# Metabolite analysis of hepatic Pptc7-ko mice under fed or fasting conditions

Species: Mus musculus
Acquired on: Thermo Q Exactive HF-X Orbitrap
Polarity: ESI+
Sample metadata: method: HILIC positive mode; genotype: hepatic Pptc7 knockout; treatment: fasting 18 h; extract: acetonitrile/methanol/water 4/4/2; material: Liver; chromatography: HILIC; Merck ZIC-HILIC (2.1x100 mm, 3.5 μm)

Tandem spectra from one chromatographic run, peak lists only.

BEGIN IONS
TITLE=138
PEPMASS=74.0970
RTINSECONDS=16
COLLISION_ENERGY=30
56.050 5
57.034 2
57.045 6
58.066 5
59.074 5
74.097 100
END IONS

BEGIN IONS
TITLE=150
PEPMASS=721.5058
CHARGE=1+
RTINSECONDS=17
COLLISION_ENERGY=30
59.061 100
END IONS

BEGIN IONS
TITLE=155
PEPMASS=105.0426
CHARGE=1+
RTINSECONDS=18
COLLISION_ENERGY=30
61.085 100
85.895 79
END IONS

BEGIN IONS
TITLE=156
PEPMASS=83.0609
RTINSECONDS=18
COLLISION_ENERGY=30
56.050 5
83.061 100
END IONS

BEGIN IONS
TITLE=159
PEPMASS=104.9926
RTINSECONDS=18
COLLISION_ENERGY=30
94.233 86
95.698 100
END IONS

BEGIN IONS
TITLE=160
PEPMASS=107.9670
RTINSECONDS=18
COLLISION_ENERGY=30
67.055 32
80.050 74
81.045 72
91.055 32
93.058 77
107.967 100
END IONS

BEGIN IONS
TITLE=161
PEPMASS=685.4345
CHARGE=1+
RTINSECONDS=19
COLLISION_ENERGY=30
670.413 1
685.435 100
END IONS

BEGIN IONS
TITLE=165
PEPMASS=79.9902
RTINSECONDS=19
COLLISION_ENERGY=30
53.039 100
END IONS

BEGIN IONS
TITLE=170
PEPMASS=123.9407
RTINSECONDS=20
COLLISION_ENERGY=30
83.061 100
107.061 22
END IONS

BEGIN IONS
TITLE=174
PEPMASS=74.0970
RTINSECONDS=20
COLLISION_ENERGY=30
56.050 5
57.034 3
57.045 6
58.066 5
59.074 5
74.097 100
END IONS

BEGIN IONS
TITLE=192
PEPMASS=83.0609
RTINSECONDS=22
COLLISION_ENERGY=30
55.055 1
56.050 5
83.061 100
END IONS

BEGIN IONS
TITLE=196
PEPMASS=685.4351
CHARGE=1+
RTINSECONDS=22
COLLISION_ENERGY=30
670.408 1
685.435 100
END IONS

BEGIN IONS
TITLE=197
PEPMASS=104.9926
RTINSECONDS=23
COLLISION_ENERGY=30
60.081 60
61.085 100
END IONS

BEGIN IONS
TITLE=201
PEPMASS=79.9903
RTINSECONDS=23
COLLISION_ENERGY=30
53.039 100
64.061 49
END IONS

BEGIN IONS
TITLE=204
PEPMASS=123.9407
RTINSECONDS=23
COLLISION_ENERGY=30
83.061 100
107.061 26
END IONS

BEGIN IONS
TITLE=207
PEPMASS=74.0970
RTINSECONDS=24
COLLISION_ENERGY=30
56.050 5
57.034 2
57.045 7
58.066 5
59.074 5
74.097 100
END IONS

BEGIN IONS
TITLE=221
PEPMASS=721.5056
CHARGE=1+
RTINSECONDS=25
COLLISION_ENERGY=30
59.061 100
END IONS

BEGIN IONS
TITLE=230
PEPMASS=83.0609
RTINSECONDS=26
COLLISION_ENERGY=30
55.055 1
56.050 6
83.061 100
END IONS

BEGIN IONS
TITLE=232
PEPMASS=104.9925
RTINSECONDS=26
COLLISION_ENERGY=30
60.081 88
61.085 92
79.055 100
END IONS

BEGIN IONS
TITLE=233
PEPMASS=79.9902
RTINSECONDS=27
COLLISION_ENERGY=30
53.039 100
53.996 47
66.048 44
72.947 42
END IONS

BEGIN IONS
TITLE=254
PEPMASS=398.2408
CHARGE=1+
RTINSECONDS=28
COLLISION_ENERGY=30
398.241 100
END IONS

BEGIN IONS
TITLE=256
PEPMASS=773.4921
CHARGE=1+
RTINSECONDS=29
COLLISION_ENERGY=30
398.241 100
END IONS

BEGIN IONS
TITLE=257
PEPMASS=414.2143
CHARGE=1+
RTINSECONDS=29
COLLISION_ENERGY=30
414.215 100
END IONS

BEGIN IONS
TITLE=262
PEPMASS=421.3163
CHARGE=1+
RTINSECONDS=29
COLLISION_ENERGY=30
376.259 100
END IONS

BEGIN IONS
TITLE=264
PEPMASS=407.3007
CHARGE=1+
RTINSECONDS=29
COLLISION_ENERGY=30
376.259 100
390.275 2
END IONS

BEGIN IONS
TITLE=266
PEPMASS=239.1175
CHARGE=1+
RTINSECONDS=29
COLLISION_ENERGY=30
120.081 11
239.118 100
END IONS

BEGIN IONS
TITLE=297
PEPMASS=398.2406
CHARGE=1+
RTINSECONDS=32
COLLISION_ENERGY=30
398.241 100
END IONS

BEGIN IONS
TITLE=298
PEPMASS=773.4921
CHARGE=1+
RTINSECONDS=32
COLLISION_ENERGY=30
398.241 100
END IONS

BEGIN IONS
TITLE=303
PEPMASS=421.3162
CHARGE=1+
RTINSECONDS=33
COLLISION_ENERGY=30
376.259 100
END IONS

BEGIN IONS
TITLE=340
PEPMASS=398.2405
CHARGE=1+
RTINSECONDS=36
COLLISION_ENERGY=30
398.241 100
END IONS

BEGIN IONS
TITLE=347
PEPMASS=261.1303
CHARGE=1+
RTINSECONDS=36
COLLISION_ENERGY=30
261.131 100
END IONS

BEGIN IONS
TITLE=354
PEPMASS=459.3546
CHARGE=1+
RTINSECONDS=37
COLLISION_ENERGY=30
89.060 1
119.086 2
194.009 1
459.355 100
END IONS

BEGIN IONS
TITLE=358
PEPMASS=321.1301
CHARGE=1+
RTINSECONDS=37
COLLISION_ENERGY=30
187.057 1
321.130 100
END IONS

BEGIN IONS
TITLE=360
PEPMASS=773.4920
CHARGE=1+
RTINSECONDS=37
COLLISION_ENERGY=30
398.241 100
END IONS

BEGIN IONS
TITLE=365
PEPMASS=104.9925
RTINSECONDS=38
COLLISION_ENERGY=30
53.039 25
60.081 31
61.085 40
79.055 98
95.049 48
103.054 100
END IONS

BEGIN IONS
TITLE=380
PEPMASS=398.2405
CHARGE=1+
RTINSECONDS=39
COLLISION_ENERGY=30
398.241 100
END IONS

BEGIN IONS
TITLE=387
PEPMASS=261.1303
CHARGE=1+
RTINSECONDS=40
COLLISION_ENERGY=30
261.130 100
END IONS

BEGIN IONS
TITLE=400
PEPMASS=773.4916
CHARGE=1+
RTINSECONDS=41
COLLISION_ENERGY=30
398.241 100
END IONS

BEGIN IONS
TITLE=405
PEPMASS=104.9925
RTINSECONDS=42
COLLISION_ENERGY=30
78.034 28
79.055 100
95.050 33
103.054 48
END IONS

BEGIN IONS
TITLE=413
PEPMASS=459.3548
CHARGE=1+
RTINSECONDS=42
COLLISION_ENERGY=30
119.086 3
194.009 2
459.355 100
END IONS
